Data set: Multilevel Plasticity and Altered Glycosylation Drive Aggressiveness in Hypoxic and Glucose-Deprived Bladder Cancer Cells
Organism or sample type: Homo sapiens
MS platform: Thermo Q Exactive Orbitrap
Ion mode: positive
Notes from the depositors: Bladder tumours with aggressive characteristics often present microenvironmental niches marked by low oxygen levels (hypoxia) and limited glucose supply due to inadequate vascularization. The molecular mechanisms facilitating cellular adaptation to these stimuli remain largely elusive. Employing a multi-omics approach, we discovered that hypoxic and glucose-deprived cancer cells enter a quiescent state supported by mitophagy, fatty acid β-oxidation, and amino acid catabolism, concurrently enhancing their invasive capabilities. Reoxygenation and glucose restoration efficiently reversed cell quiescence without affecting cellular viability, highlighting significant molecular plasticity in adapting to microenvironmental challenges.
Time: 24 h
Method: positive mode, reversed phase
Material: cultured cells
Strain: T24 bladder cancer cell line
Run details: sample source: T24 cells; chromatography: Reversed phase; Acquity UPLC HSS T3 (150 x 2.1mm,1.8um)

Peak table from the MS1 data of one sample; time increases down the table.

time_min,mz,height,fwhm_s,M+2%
3.07,209.1536,1.0e5,69,-
3.07,159.1167,7.2e4,47,-
3.07,249.9386,5.8e4,26,-
3.09,185.1166,1.5e5,19,-
3.09,227.1640,9.2e4,11,-
3.09,108.0009,7.8e4,11,-
3.09,124.0760,7.4e4,70,-
3.09,164.1151,6.6e4,19,-
3.11,217.1072,2.5e5,10,-
3.11,202.1437,8.2e4,8,-
3.13,109.0764,8.5e4,76,-
3.13,109.0110,8.0e4,23,-
3.13,156.1383,7.5e4,49,-
3.13,179.0719,6.9e4,76,-
3.13,213.9829,6.2e4,28,-
3.15,268.0854,2.7e5,5,-
3.15,190.1589,1.2e5,88,-
3.15,309.9480,7.0e4,34,-
3.15,114.0591,5.4e4,8,-
3.18,154.9857,2.4e5,10,-
3.18,121.0289,2.0e5,129,-
3.18,251.1640,1.9e5,10,-
3.18,100.0148,8.5e4,30,-
3.18,309.1671,7.3e4,6,-
3.18,149.9528,6.3e4,20,-
3.20,197.1172,2.4e5,10,-
3.20,177.1465,1.3e5,148,-
3.20,131.1626,8.3e4,8,-
3.20,151.0965,7.0e4,15,-
3.22,186.1853,1.0e5,6,-
3.22,125.9486,7.8e4,49,-
3.24,90.0090,3.0e5,13,-
3.24,113.9681,1.7e5,152,-
3.24,325.9204,1.1e5,180,-
3.24,143.0453,9.5e4,34,-
3.26,167.1543,2.1e5,6,-
3.26,147.0344,1.6e5,203,-
3.26,150.0914,1.1e5,457,-
3.26,107.0707,8.5e4,20,-
3.26,117.9598,8.5e4,74,-
